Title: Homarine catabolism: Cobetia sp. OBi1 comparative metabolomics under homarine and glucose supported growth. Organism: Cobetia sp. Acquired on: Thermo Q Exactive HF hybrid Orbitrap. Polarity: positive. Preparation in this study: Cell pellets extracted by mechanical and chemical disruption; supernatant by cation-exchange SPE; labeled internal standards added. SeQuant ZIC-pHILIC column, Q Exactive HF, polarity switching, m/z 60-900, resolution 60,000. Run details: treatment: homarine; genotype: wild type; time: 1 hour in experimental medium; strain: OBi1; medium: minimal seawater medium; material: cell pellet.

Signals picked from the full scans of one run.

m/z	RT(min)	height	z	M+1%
214.089	0.08	1.5e7	1	10
231.116	0.08	2.1e6	1	10
102.092	0.08	9.7e5	1	5
61.040	0.08	8.5e5	-	-
100.076	0.08	7.5e5	-	-
95.061	0.08	7.1e5	-	-
95.050	0.08	6.6e5	-	-
228.069	0.08	6.4e5	1	11
124.087	0.08	5.7e5	-	-
212.074	0.08	3.7e5	1	9
89.035	0.08	3.6e5	-	-
149.023	0.08	2.8e5	-	-
230.084	0.08	2.2e5	-	-
110.060	0.08	1.9e5	-	-
84.045	0.08	1.9e5	-	-
75.056	0.08	1.8e5	-	-
99.056	0.08	1.3e5	-	-
170.027	0.08	1.1e5	-	-
113.108	0.10	9.0e7	1	6
74.097	0.10	8.8e7	1	4
111.092	0.10	8.1e7	1	6
72.081	0.10	5.6e7	1	4
115.123	0.10	3.7e7	-	-
139.123	0.10	3.6e7	1	8
157.134	0.10	2.3e7	-	-
88.076	0.10	1.9e7	1	4
96.081	0.10	1.8e7	-	-
114.092	0.10	1.1e7	1	6
132.102	0.10	9.2e6	1	6
184.181	0.10	8.5e6	-	-
112.076	0.10	7.6e6	1	7
98.097	0.10	6.5e6	-	-
116.107	0.10	6.3e6	-	-
159.149	0.10	4.9e6	-	-
141.139	0.10	4.7e6	-	-
100.112	0.10	4.2e6	1	6
70.066	0.10	3.7e6	1	5
158.165	0.10	3.6e6	-	-
87.092	0.10	3.2e6	1	3
130.086	0.10	3.2e6	-	-
210.197	0.10	2.8e6	-	-
102.128	0.10	2.0e6	-	-
131.118	0.10	1.9e6	-	-
156.150	0.10	1.8e6	-	-
140.107	0.10	1.8e6	-	-
60.045	0.10	1.8e6	1	5
97.076	0.10	1.5e6	-	-
86.061	0.10	1.0e6	-	-
158.118	0.10	9.3e5	-	-
144.138	0.10	6.9e5	-	-
155.118	0.10	4.9e5	-	-
90.092	0.10	4.6e5	-	-
142.123	0.10	4.5e5	-	-
125.107	0.10	4.0e5	-	-
174.113	0.10	3.1e5	-	-
86.097	0.10	3.0e5	-	-
172.097	0.10	2.6e5	-	-
137.107	0.10	2.4e5	-	-
129.139	0.10	2.3e5	-	-
126.128	0.10	2.3e5	-	-
129.102	0.10	2.0e5	-	-
127.123	0.10	1.9e5	-	-
118.123	0.10	1.9e5	-	-
109.076	0.10	1.8e5	-	-
84.081	0.10	1.8e5	-	-
145.097	0.10	1.8e5	-	-
128.143	0.10	1.7e5	-	-
73.078	0.10	1.7e5	-	-
172.144	0.10	1.6e5	-	-
143.082	0.10	1.3e5	-	-
84.056	0.10	1.2e5	-	-
143.118	0.10	1.1e5	-	-
71.050	0.10	9.7e4	-	-
94.066	0.11	6.5e5	1	6
164.067	0.11	4.8e5	-	-
99.092	0.11	4.0e5	-	-
128.954	0.11	2.1e5	-	-
122.097	0.11	1.6e5	-	-
180.109	0.11	1.1e5	-	-
117.139	0.11	9.7e4	-	-
80.050	0.13	4.9e5	1	6
89.108	0.13	4.2e5	-	-
164.921	0.13	1.1e5	-	-
142.939	0.13	1.1e5	-	-
117.066	0.13	1.0e5	-	-
136.022	0.13	9.3e4	-	-
93.022	0.13	9.1e4	-	-
85.077	0.15	6.8e5	1	4
194.085	0.15	2.0e5	1	9
339.264	0.15	1.6e5	-	-
132.121	0.15	1.0e5	-	-
260.151	0.15	1.0e5	-	-
284.197	0.16	2.5e5	1	16
324.077	0.16	1.6e5	-	-
163.133	0.16	1.5e5	-	-
296.046	0.19	2.6e6	1	4
269.035	0.19	2.1e5	-	-
341.104	0.21	7.0e5	1	7
309.041	0.21	3.4e5	1	5
171.149	0.21	1.5e5	-	-
354.099	0.21	1.5e5	-	-
234.077	0.76	1.5e5	-	-
752.544	1.38	6.1e5	1	45
778.559	1.38	2.9e5	1	46
792.575	1.38	2.4e5	1	51
738.528	1.38	2.2e5	1	44
780.574	1.38	1.8e5	1	44
563.503	1.38	1.1e5	1	41
764.544	1.38	1.1e5	1	44
144.077	1.41	9.9e4	-	-
730.538	1.44	3.7e5	1	46
690.507	1.44	3.1e5	1	42
704.522	1.44	2.3e5	1	36
716.523	1.44	2.3e5	1	45
718.538	1.44	1.0e5	1	45
682.363	1.46	1.6e5	1	34
654.332	1.46	1.3e5	1	45
436.342	1.48	5.6e5	1	28
391.284	1.48	3.2e5	1	28
149.023	1.48	1.7e5	1	8
812.655	1.49	1.4e5	1	57
840.687	1.53	1.1e5	1	57
432.238	1.58	4.1e5	1	25
473.265	1.58	1.3e5	1	31
460.269	1.60	4.0e5	1	28
415.212	1.60	1.8e5	1	24
112.062	1.62	1.0e5	-	-
322.186	1.75	6.4e5	1	15
294.155	1.75	2.4e5	1	14
244.191	1.81	2.1e5	1	13
226.180	1.81	1.6e5	1	19
289.248	1.81	1.3e5	1	16
174.149	1.88	1.2e5	1	10
302.196	1.89	1.6e5	1	16
388.254	1.89	1.0e5	1	14
344.228	1.95	1.3e5	1	16
300.202	2.00	1.2e5	1	13
239.149	2.07	1.3e5	1	13
256.175	2.07	9.2e4	-	-
195.123	2.19	6.3e5	1	8
212.149	2.19	1.4e5	-	-
239.139	2.25	2.5e5	1	16
202.180	2.27	3.0e5	1	10
134.081	2.27	9.8e4	-	-
654.267	2.29	5.6e5	1	34
151.097	2.29	5.2e5	-	-
168.123	2.29	3.8e5	-	-
314.185	2.29	2.2e5	-	-
359.243	2.29	1.9e5	-	-
170.118	2.29	1.5e5	-	-
135.097	2.29	1.3e5	-	-
249.090	2.29	1.2e5	-	-
188.128	2.29	1.0e5	-	-
233.186	2.29	9.2e4	-	-
192.096	2.29	9.2e4	-	-
219.098	2.31	2.0e5	-	-
625.314	2.31	1.9e5	1	30
190.107	2.31	1.9e5	1	10
124.087	2.31	1.8e5	-	-
676.249	2.31	9.6e4	1	33
104.071	2.34	1.3e6	1	4
171.113	2.34	7.6e5	1	9
118.086	2.36	2.2e6	-	-
125.071	2.36	1.2e5	1	6
106.087	2.42	1.4e5	-	-
144.982	2.44	1.9e6	1	4
212.095	2.44	1.8e6	1	7
233.915	2.44	2.8e5	-	-
235.913	2.44	2.5e5	1	5
353.936	2.44	2.3e5	1	5
234.077	2.44	1.9e5	1	8
113.071	2.44	1.7e5	1	7
225.207	2.44	9.1e4	-	-
123.055	2.73	1.7e5	1	7
85.077	2.75	1.1e5	1	5
367.094	2.80	2.2e5	-	-
268.014	2.80	1.6e5	-	-
167.093	2.93	1.5e5	-	-
74.061	3.24	3.0e5	1	4
171.084	3.43	1.9e6	1	8
153.074	3.48	9.7e5	-	-
112.062	3.48	1.1e5	-	-
124.039	3.51	5.2e5	1	6
170.081	3.56	6.8e5	-	-
152.071	3.56	9.0e4	-	-
252.109	3.66	9.3e5	1	11
136.062	3.66	3.7e5	-	-
265.004	3.66	1.6e5	-	-
276.108	3.75	1.3e5	-	-
150.112	3.76	2.2e5	1	7
321.166	3.78	9.9e4	1	17
274.274	3.80	1.2e5	-	-
181.127	3.88	1.6e5	1	10
230.248	3.90	1.2e5	1	17
191.049	3.92	5.7e5	-	-
71.061	4.34	1.7e5	-	-
85.077	4.34	9.1e4	-	-
452.850	4.36	6.9e5	-	-
162.973	4.36	3.2e5	-	-
742.728	4.36	1.9e5	-	-
